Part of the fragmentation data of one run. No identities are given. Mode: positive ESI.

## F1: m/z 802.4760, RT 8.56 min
283.1790; 94
701.2195; 1000
709.1622; 97
710.2349; 40
739.1985; 205
740.2927; 47
742.2585; 35
785.4332; 198

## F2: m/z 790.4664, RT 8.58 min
701.3385; 128
702.4106; 484
703.3481; 1000

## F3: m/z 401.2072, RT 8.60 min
188.9831; 348
241.0312; 60
245.0489; 1000
301.0867; 47
345.0997; 61

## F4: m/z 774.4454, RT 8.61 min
189.0307; 50
241.0624; 128
245.0935; 191
401.2083; 1000
701.3590; 120

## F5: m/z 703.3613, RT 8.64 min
189.0309; 221
190.0343; 81
241.0622; 249
242.0656; 157
243.0670; 47
245.0934; 441
246.0967; 279
247.0986; 89
401.2083; 630
402.2113; 1000
403.2137; 614

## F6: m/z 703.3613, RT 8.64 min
188.9709; 35
245.0506; 40
401.1687; 670
402.1695; 1000
403.1529; 506
646.2573; 48
647.2224; 51

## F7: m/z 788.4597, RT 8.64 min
241.0624; 90
245.0933; 150
272.1531; 30
401.2083; 1000
518.0239; 33
529.3109; 31
701.3575; 108
753.9775; 33

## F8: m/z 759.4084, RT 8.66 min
189.0318; 44
241.0626; 96
245.0931; 190
301.1572; 35
371.1977; 41
401.2084; 1000
701.3538; 145

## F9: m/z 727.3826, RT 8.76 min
100.9657; 83
177.1897; 64
188.8779; 75
309.1375; 77
317.9948; 70
369.1826; 394
371.1599; 247
427.1865; 140
474.1074; 70
557.2059; 167
613.2668; 867
614.2740; 130
669.3306; 1000
670.3260; 142

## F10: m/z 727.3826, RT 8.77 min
669.2379; 1000
671.2659; 33
709.4052; 32

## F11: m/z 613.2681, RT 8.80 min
181.0262; 74
189.0312; 51
227.0469; 57
245.0938; 90
283.1093; 132
313.1199; 1000
369.1826; 279
501.1442; 84
557.2064; 795
558.2084; 38
613.2687; 361

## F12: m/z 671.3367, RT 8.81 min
181.0260; 181
182.0293; 55
245.0937; 59
246.0969; 38
283.1091; 74
284.1125; 73
313.1198; 167
314.1232; 190
315.1253; 96
369.1823; 423
370.1855; 647
371.1880; 448
557.2070; 64
558.2098; 319
559.2117; 445
613.2672; 43
614.2720; 460
615.2745; 1000
671.3379; 586

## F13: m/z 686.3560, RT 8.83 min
269.3385; 43
293.1794; 44
371.3481; 43
431.3499; 67
496.3044; 55
497.0427; 34
588.2906; 37
630.3540; 46
651.7759; 96
668.5901; 70
669.4139; 1000

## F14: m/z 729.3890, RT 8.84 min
369.3544; 56
372.1880; 49
531.2422; 39
545.1729; 66
546.0396; 69
577.0999; 42
599.6049; 48
614.3688; 109
637.0425; 826
638.1149; 381
643.4277; 31
651.0203; 213
652.2329; 78
669.2083; 230
670.3251; 1000
671.3884; 263
680.9218; 42
683.1264; 84
683.9614; 45
691.3181; 44
697.2589; 98
698.1787; 53
699.3204; 48
711.5158; 38
712.4299; 59

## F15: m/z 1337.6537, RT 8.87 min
369.1496; 33
557.1407; 128
613.1671; 429
669.2765; 1000

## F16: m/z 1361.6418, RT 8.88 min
691.2899; 628
692.2860; 1000
693.2651; 612

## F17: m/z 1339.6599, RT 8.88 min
313.2116; 37
369.2375; 37
370.2169; 32
557.2383; 95
558.1917; 131
559.2809; 50
613.2326; 316
614.2314; 435
615.2372; 229
668.5296; 33
669.3489; 629
670.3197; 1000
671.3177; 600

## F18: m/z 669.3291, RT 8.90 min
181.0259; 192
189.0312; 32
227.0468; 33
245.0937; 77
283.1089; 126
313.1196; 325
369.1822; 1000
383.1984; 33
501.1432; 35
557.2058; 538
613.2679; 963
669.3311; 436

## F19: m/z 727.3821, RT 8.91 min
237.1764; 71
508.5924; 383
664.4272; 95
669.2864; 1000
677.1694; 205

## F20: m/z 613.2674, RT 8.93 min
181.0260; 72
189.0311; 54
227.0468; 61
245.0937; 92
283.1091; 134
313.1197; 1000
369.1823; 278
501.1441; 78
557.2059; 804
613.2682; 367

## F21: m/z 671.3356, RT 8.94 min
181.0259; 176
182.0295; 50
245.0940; 63
246.0967; 34
283.1089; 75
284.1127; 65
285.1150; 35
313.1197; 159
314.1233; 183
315.1251; 94
369.1823; 426
370.1854; 658
371.1881; 466
557.2055; 65
558.2097; 298
559.2119; 455
613.2636; 39
614.2721; 398
615.2749; 1000
671.3381; 583

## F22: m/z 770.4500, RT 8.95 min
102.1274; 1000

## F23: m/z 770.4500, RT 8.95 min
277.2105; 64
283.3480; 150
299.3376; 86
306.3571; 79
455.4994; 84
481.2681; 98
505.2000; 73
506.5078; 143
564.5217; 90
568.0508; 72
607.1607; 375
613.2813; 187
624.8348; 139
626.3157; 82
628.0095; 71
669.3198; 1000
670.0536; 71
671.2376; 154
674.0347; 80
677.3061; 431
678.3983; 110
679.4073; 72
692.3760; 144
693.6774; 164
694.4879; 72
702.4858; 178
704.8162; 87
707.2899; 653
708.2920; 146
709.5957; 157
710.6205; 142
714.3598; 90
732.2756; 81
743.2128; 165
752.4119; 100
753.6617; 155

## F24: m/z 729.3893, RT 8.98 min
327.2123; 73
383.2307; 33
485.3193; 33
545.2305; 50
567.5309; 41
605.9723; 47
614.3346; 50
637.0478; 50
638.1862; 43
644.2495; 104
651.1306; 37
669.2966; 109
670.3325; 1000
671.3816; 569
698.9988; 68
711.5536; 58
712.2632; 37

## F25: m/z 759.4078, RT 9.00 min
227.0688; 345
229.8401; 45
241.0622; 71
245.0930; 218
252.0685; 40
295.0421; 44
348.9287; 51
371.1974; 64
401.2084; 1000
419.2312; 103
447.2847; 47
454.3035; 46
491.6973; 48
511.8262; 54
555.7048; 52
575.3492; 234
613.2471; 79
628.2915; 44
691.3091; 83
701.3585; 199

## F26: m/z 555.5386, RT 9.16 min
160.9550; 122
189.0283; 540
191.0923; 129
255.0969; 135
457.4658; 262
489.5228; 302
490.5429; 173
491.5336; 1000
492.4984; 145
495.4868; 733
537.4012; 545
538.4308; 159

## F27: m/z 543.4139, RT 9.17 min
104.1067; 198
139.0154; 34
198.0888; 1000
346.3327; 106
543.4148; 475

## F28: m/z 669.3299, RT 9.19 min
181.0261; 174
189.0312; 41
229.0991; 73
245.0938; 143
283.1093; 112
313.1199; 297
369.1836; 1000
383.1984; 33
385.2136; 165
501.1449; 41
557.2062; 534
613.2682; 937
669.3306; 430

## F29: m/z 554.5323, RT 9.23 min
140.9896; 41
161.0686; 143
189.0675; 475
191.1003; 119
195.1649; 43
255.0954; 133
345.4004; 36
396.1340; 69
417.4821; 61
418.4699; 37
456.4873; 103
457.4914; 309
488.5658; 124
489.5641; 335
490.5746; 356
491.5695; 1000
494.4944; 306
495.5096; 839
536.5436; 185
537.4745; 638

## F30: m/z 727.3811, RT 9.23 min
130.8725; 38
188.0406; 35
229.0983; 122
245.0931; 154
283.1448; 46
285.1615; 113
299.1412; 53
321.2630; 43
335.9595; 39
363.7040; 41
369.2175; 1000
385.2136; 752
449.1802; 48
466.8763; 36
509.3659; 39
557.2069; 67
570.1331; 44
587.6543; 43
609.5941; 44
613.2672; 328
614.2324; 41
669.3759; 377
699.5203; 38

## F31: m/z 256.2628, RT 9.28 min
86.0266; 57
88.1053; 574
102.0954; 887
107.0886; 55
109.0087; 73
111.0993; 102
116.0282; 183
121.1069; 180
128.0402; 54
129.9966; 143
130.8742; 52
137.0220; 417
140.9112; 66
142.9603; 63
144.1138; 310
158.1607; 157
166.9705; 63
168.1105; 41
171.9579; 46
174.8448; 49
183.1097; 64
190.9593; 49
194.1881; 105
195.0894; 45
196.1457; 223
197.1750; 110
198.2552; 75
200.2216; 191
211.2294; 58
214.2207; 383
220.2142; 172
228.2177; 42
237.2996; 58
238.1614; 613
239.1319; 1000
247.8094; 272

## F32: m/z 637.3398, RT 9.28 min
165.0310; 140
241.0624; 76
297.1247; 120
353.1874; 999
525.2201; 240
581.2821; 970
637.3413; 1000

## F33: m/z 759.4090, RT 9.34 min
189.0315; 38
241.0625; 81
245.0938; 184
301.1576; 39
371.1986; 35
401.2083; 1000
701.3589; 154

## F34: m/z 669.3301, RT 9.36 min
165.0311; 68
181.0261; 38
195.0417; 1000
229.0987; 38
245.0937; 51
307.1094; 43
313.1198; 62
363.1718; 148
369.1852; 224
385.2136; 82
501.1439; 46
557.2061; 532
613.2682; 561
669.3302; 177

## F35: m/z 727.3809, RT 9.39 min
90.9670; 45
94.0428; 46
112.9000; 43
139.0643; 44
206.1413; 47
229.0987; 186
230.9828; 42
245.0940; 144
285.1639; 48
333.3884; 48
369.2180; 1000
385.2132; 649
410.1486; 45
613.2652; 152
618.0415; 46
651.1561; 51
669.3754; 433

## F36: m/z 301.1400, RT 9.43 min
106.0647; 18
240.2323; 92
245.0778; 9
259.0630; 149
301.1436; 1000

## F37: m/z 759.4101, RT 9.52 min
184.0729; 31
189.0306; 33
191.1418; 35
241.0630; 103
245.0936; 170
281.0529; 32
283.2637; 34
371.1940; 36
401.2087; 1000
701.3580; 144

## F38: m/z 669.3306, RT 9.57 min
181.0261; 178
189.0311; 34
195.0417; 79
227.0467; 30
245.0938; 82
283.1091; 121
313.1198; 314
369.1825; 997
383.1978; 37
501.1444; 37
557.2060; 592
613.2682; 1000
669.3313; 442

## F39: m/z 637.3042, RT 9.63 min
306.9159; 85
315.1459; 46
336.9471; 264
363.1458; 45
392.9995; 912
413.0290; 106
449.1449; 100
469.0315; 190
525.2007; 310
581.1549; 1000

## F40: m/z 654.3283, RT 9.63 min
99.0261; 32
329.0972; 87
330.1006; 84
409.0631; 102
410.0666; 87
541.1572; 156
542.1606; 477
597.2194; 140
598.2232; 1000
637.3058; 301

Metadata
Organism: Homo sapiens
Instrument: LTQ Velos ETD
Method: lipidomics LC-MS/MS positive mode
Clinical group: undiagnosed disease patient or family member
Material: cerebrospinal fluid
Data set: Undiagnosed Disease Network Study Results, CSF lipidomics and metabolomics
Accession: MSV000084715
